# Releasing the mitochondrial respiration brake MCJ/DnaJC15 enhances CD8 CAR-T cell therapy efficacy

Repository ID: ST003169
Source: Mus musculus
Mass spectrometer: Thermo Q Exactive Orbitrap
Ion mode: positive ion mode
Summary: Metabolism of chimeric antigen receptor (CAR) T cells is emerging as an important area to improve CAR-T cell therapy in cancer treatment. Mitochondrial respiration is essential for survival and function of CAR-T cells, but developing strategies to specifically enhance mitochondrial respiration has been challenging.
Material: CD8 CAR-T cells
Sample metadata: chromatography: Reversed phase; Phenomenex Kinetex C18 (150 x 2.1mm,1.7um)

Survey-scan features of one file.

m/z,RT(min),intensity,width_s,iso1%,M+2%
89.731,2.23,3.1e5,7,-,-
412.321,2.23,1.8e5,3,-,-
454.374,2.23,7.8e4,4,-,-
398.327,2.23,7.4e4,4,-,-
353.299,2.23,5.8e4,4,-,-
452.358,2.23,5.7e4,4,-,-
265.118,2.23,5.6e4,2,-,-
249.149,2.23,5.3e4,3,-,-
243.084,2.23,4.1e4,2,-,-
400.342,2.23,1.9e5,5,22,-
183.080,2.23,1.6e5,2,-,-
288.253,2.23,1.5e5,3,-,-
217.162,2.23,1.3e5,4,-,-
332.280,2.23,1.2e5,3,-,-
191.179,2.23,1.2e5,3,-,-
235.133,2.23,1.0e5,3,-,-
408.332,2.23,6.0e4,4,-,-
580.416,2.23,5.6e4,4,-,-
456.353,2.23,5.3e4,3,-,-
496.384,2.23,4.5e4,4,-,-
826.523,2.23,4.2e4,10,-,-
364.306,2.23,4.2e4,4,-,-
854.568,2.23,3.8e4,8,-,-
83.060,2.24,6.7e5,1,-,-
113.071,2.24,5.7e5,1,-,-
307.248,2.24,4.3e5,3,15,-
99.055,2.24,3.9e5,3,-,-
324.274,2.24,2.4e5,3,20,-
329.230,2.24,1.8e5,3,19,-
252.123,2.24,1.5e5,3,-,-
615.456,2.24,8.1e4,7,-,-
95.061,2.24,5.6e4,2,-,-
74.060,2.24,5.5e4,2,-,-
357.803,2.24,4.8e4,6,-,-
270.243,2.24,4.3e4,4,-,-
278.248,2.24,4.2e4,2,-,-
432.253,2.24,4.2e4,2,-,-
100.510,2.24,3.7e4,11,-,-
225.185,2.24,3.7e4,4,-,-
90.008,2.24,1.3e5,2,-,-
368.301,2.24,6.7e4,3,-,-
337.235,2.24,4.7e4,2,-,-
180.081,2.24,4.7e4,3,-,-
330.264,2.24,3.8e4,2,-,-
230.211,2.25,2.0e5,3,-,-
265.216,2.25,3.6e4,4,-,-
263.222,2.25,1.3e5,2,-,-
280.248,2.25,1.0e5,2,-,-
376.306,2.25,8.6e4,3,-,-
131.904,2.25,4.5e4,12,-,-
536.390,2.25,4.1e4,3,-,-
317.269,2.25,4.0e4,2,-,-
299.258,2.25,2.6e5,2,20,-
281.248,2.25,2.1e5,2,18,-
412.242,2.25,1.1e5,10,32,-
246.149,2.25,6.8e4,2,-,-
237.185,2.25,6.6e4,11,-,-
285.203,2.25,6.1e4,2,-,-
833.531,2.25,6.0e4,11,72,-
809.530,2.25,6.0e4,7,-,-
183.988,2.25,5.2e4,2,-,-
398.340,2.25,3.8e4,2,-,-
167.070,2.26,4.3e5,2,-,-
431.250,2.26,3.5e5,25,-,-
209.154,2.26,2.1e5,3,-,-
170.096,2.26,2.0e5,48,-,-
288.196,2.26,1.1e5,2,-,-
405.740,2.26,1.1e5,5,-,-
806.619,2.26,9.2e4,6,-,-
193.122,2.26,7.2e4,3,-,-
327.214,2.26,6.5e4,4,-,-
419.751,2.26,5.0e4,14,-,-
558.403,2.26,4.9e4,3,-,-
171.138,2.26,4.6e4,2,-,-
111.023,2.26,4.5e4,2,-,-
165.139,2.26,4.5e4,2,-,-
227.124,2.26,4.4e4,2,-,-
343.332,2.26,4.2e4,4,-,-
348.326,2.26,3.8e4,4,-,-
155.992,2.26,3.7e4,4,-,-
322.259,2.26,1.2e5,3,-,-
199.169,2.26,1.1e5,3,-,-
182.009,2.26,1.0e5,3,-,-
227.201,2.26,6.0e4,3,-,-
111.117,2.26,4.9e4,2,-,-
129.128,2.26,4.0e4,2,-,-
149.060,2.26,4.0e4,2,-,-
244.227,2.27,8.4e4,2,-,-
407.250,2.27,6.3e4,11,-,-
615.957,2.27,5.2e4,8,-,-
429.750,2.28,4.6e4,10,-,-
305.232,2.28,3.8e4,9,-,-
88.509,2.28,1.7e5,11,-,-
417.740,2.28,6.1e4,14,50,-
430.251,2.28,5.0e4,11,-,-
172.956,2.28,3.8e4,9,-,-
83.060,2.29,6.2e5,1,-,-
111.522,2.29,9.8e4,12,-,-
819.068,2.29,4.0e4,8,-,-
424.363,2.29,3.7e4,3,-,-
